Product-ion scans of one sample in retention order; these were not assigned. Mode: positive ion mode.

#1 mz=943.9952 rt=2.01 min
strong (>30%): 943.993
medium (5-30%): 290.094 306.198 317.920 405.947
weak (<5%): 386.799 391.878 493.763 630.791 748.862 770.887 832.574 836.935 942.463

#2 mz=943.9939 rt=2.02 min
strong (>30%): 944.000
medium (5-30%): 385.842 399.680 406.725 432.951 467.318 536.935 553.908 604.667 647.763 678.917 749.232 940.993 941.511

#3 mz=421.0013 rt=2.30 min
strong (>30%): 419.007 420.998
medium (5-30%): 91.013 132.964 147.007 200.991 202.956 223.030 238.983 240.987 246.980 254.996 319.004 350.188

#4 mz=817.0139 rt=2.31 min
strong (>30%): 419.004 421.004
medium (5-30%): 221.019 238.983 240.977 415.996 416.991 417.994 420.009 422.007 422.995
weak (<5%): 416.489 417.493 418.492

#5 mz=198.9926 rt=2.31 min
strong (>30%): 85.028
medium (5-30%): 78.994 86.029 90.994 121.007 122.999 129.003 131.975 140.952 153.008 154.977 158.013 168.106 171.130

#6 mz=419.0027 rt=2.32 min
strong (>30%): 419.004
medium (5-30%): 99.046 127.035 163.016 164.960 198.989 200.993 202.989 221.017 238.985 240.977 309.992 344.990 417.010

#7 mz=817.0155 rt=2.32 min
strong (>30%): 419.003 421.004
medium (5-30%): 98.030 221.015 223.014 238.985 415.998 417.011 417.992 422.010 422.999 470.945 473.946 605.737

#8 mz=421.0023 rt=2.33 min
strong (>30%): 419.005 421.004
medium (5-30%): 86.099 150.063 185.041 192.977 218.008 221.018 238.970 238.991 240.988 301.075 361.973 413.243

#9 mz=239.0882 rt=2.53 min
strong (>30%): 239.088
medium (5-30%): 116.946 133.089 136.927 142.981 150.966 180.074 200.005
weak (<5%): 207.026

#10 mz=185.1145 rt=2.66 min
strong (>30%): 185.113
medium (5-30%): 84.959 97.995 116.931 121.091 142.032 143.990 145.064 147.068 151.033 158.010 161.017 162.994 163.079

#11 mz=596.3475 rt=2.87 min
strong (>30%): 343.166 344.172 345.177 593.333 594.336
medium (5-30%): 166.087 210.113 211.123 212.129 225.139 269.129 285.161 468.249 469.257

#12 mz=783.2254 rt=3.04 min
strong (>30%): 395.112 411.107
medium (5-30%): 269.131 396.114 412.112 413.105
weak (<5%): 143.082 153.137 222.076 296.690 637.776 658.131 712.265 761.389

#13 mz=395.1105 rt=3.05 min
strong (>30%): 395.106
medium (5-30%): 126.980 156.065 165.077 183.113 195.121 202.005 204.035 233.068 248.029 250.214 250.728 258.075 335.223

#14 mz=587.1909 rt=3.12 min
strong (>30%): 151.039 175.035 346.190 463.138 465.215 587.194
medium (5-30%): 137.059 299.146 332.176 333.187 347.184 464.138 464.219 466.238

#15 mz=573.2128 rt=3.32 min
strong (>30%): 137.059 151.038 403.154 421.163 449.157
medium (5-30%): 175.075 215.106 217.084 219.067 259.095 375.152 431.154 450.168 573.206

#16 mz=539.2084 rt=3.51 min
strong (>30%): 137.060 151.039
medium (5-30%): 191.070 263.076 275.102 277.085 301.083 317.117 321.117 333.120 335.133 345.109 507.499 521.197

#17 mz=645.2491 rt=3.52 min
strong (>30%): 137.059 297.112
medium (5-30%): 187.075 201.090 205.062 233.060 237.088 265.084 298.118 303.103 309.112 321.109 335.128 521.200

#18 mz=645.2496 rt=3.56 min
strong (>30%): 297.113
medium (5-30%): 137.059 187.075 189.071 194.073 201.093 265.087 282.087 298.116 303.099 321.113 323.125 333.113 645.246

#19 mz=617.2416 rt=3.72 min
strong (>30%): 151.039
medium (5-30%): 128.055 137.062 152.040 153.057 155.016 175.076 199.036 205.084 231.070 323.093 328.105 343.094 375.157

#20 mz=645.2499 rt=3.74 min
strong (>30%): 137.059 297.113
medium (5-30%): 187.074 222.073 233.062 237.092 261.089 282.098 298.117 333.109 335.131 349.139 521.200 645.256

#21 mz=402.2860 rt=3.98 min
strong (>30%): 230.139 286.204 402.288
medium (5-30%): 116.068 130.089 153.051 158.117 172.137 174.078 232.146 259.069 280.163 369.109 370.097

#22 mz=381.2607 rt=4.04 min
strong (>30%): 381.263
medium (5-30%): 112.044 143.053 147.042 149.135 171.063 177.080 213.041 290.255 307.013 307.095 309.096 329.252 368.146

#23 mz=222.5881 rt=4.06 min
strong (>30%): 211.080
medium (5-30%): 131.084 145.052 145.066 159.083 160.992 179.001 192.055 197.012 198.018 202.076 212.083 216.026
weak (<5%): 179.100

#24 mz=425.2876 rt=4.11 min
strong (>30%): 425.290
medium (5-30%): 113.109 154.931 173.071 177.087 205.057 206.127 215.090 220.089 233.116 237.152 285.237 406.277 423.227

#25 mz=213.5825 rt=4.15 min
strong (>30%): 192.049 202.076
medium (5-30%): 90.901 109.096 142.950 149.131 160.082 173.985 193.000 202.042
weak (<5%): 172.955

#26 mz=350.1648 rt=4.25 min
strong (>30%): 137.058 175.110 178.998 197.013 207.136 215.021
medium (5-30%): 123.044 133.067 159.044 160.989 176.117 198.018 208.142 350.163

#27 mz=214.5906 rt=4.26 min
strong (>30%): 203.083
medium (5-30%): 137.060 173.985 191.976 193.059 195.043 197.017
weak (<5%): 151.021 167.032 174.961 181.020 202.013 212.089 212.114

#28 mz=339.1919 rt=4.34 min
strong (>30%): 321.186 337.105 337.237
medium (5-30%): 137.049 158.094 191.108 201.033 266.109 298.059 302.173 315.925 321.698 322.187 337.153

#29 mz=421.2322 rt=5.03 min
strong (>30%): 421.237
medium (5-30%): 95.089 111.119 116.987 134.984 146.982 221.063 294.998 299.275 314.250 321.140 379.115 407.326 419.180

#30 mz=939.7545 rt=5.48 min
strong (>30%): 339.221 357.231 639.488
medium (5-30%): 321.209 340.222 345.241 358.235 375.240 640.492 641.497
weak (<5%): 376.246 643.475
